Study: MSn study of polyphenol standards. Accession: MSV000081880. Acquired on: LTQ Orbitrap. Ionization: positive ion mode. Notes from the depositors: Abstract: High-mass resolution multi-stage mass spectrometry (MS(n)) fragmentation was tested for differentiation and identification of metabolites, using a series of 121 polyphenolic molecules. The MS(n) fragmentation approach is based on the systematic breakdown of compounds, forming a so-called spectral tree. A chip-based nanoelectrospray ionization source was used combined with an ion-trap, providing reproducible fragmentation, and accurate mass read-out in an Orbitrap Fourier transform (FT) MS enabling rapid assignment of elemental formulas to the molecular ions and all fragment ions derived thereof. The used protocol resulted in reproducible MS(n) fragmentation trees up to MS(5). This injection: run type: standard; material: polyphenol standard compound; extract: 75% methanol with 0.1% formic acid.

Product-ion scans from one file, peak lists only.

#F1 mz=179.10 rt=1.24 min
51.9086:55,
65.9625:56,
85.0435:57,
107.9385:50,
112.0702:58,
123.0405:1000,
143.9940:51,
166.0782:76

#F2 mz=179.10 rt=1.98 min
58.9051:47,
62.9975:40,
73.0335:46,
79.9669:47,
91.8596:44,
122.8710:51,
123.0406:1000,
131.0967:55

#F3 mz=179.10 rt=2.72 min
50.9113:52,
52.9340:42,
53.9547:53,
54.9362:48,
61.0801:50,
64.0367:75,
79.0053:48,
91.8846:55,
123.0405:1000,
124.8618:55,
133.8732:52,
133.8920:49,
143.8196:56,
170.9408:60

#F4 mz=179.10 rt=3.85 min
54.9742:44,
57.9275:47,
61.0935:48,
75.0687:48,
93.8904:49,
111.0017:51,
111.0874:59,
112.9220:46,
119.9712:45,
123.0406:1000,
123.9922:51,
174.8594:47

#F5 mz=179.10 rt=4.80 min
52.9479:53,
54.0227:60,
75.9174:54,
88.0259:55,
97.0931:54,
111.9165:49,
123.0406:1000,
145.8434:62,
159.9725:61,
168.1859:53,
168.8369:48

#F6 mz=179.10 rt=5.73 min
50.0536:43,
79.0601:49,
88.9296:46,
91.8843:52,
96.8852:55,
115.8460:50,
121.8596:57,
123.0405:1000,
135.9691:48,
162.0992:60

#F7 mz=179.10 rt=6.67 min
53.9400:50,
71.0484:44,
73.0112:47,
75.0420:53,
77.0174:46,
78.8918:49,
88.0914:58,
88.1110:54,
91.0327:62,
106.1414:60,
116.0960:50,
118.9114:48,
123.0406:1000,
138.1158:61,
147.0076:62,
147.1902:52,
168.9948:57

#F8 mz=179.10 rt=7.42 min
58.8957:44,
67.8853:51,
72.9438:62,
84.9835:56,
88.9985:50,
89.0831:54,
101.0273:51,
107.9291:50,
111.0662:52,
123.0405:1000,
146.9110:59,
147.9991:65,
148.8352:59,
153.1378:68

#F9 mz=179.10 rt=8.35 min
52.9009:54,
54.0711:57,
57.0489:54,
67.9693:52,
70.0078:51,
74.9672:48,
79.0201:53,
80.9419:52,
89.0678:49,
92.8650:57,
123.0405:1000,
131.8557:52,
137.1132:49,
137.8307:51,
162.9749:51,
166.1505:71,
168.1173:54

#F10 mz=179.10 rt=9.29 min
53.9168:53,
55.9729:55,
69.0881:49,
93.9413:54,
111.9782:55,
114.1005:54,
118.1223:48,
121.9441:46,
122.0722:48,
123.0405:1000,
124.8550:53

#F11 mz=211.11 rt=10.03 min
88.0589:28,
98.9832:1000,
106.8961:30,
106.9903:30,
114.0783:28,
117.9311:28,
118.1251:29,
137.1389:28,
155.0456:261,
178.1664:32,
189.1429:60,
189.1496:60,
189.1617:78,
189.1699:80,
189.1799:62,
189.1880:53,
193.1514:30,
199.0453:106

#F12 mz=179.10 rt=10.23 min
57.9226:49,
59.9075:42,
73.0725:50,
86.9966:54,
121.0925:59,
123.0405:1000,
135.1095:52,
163.2112:55
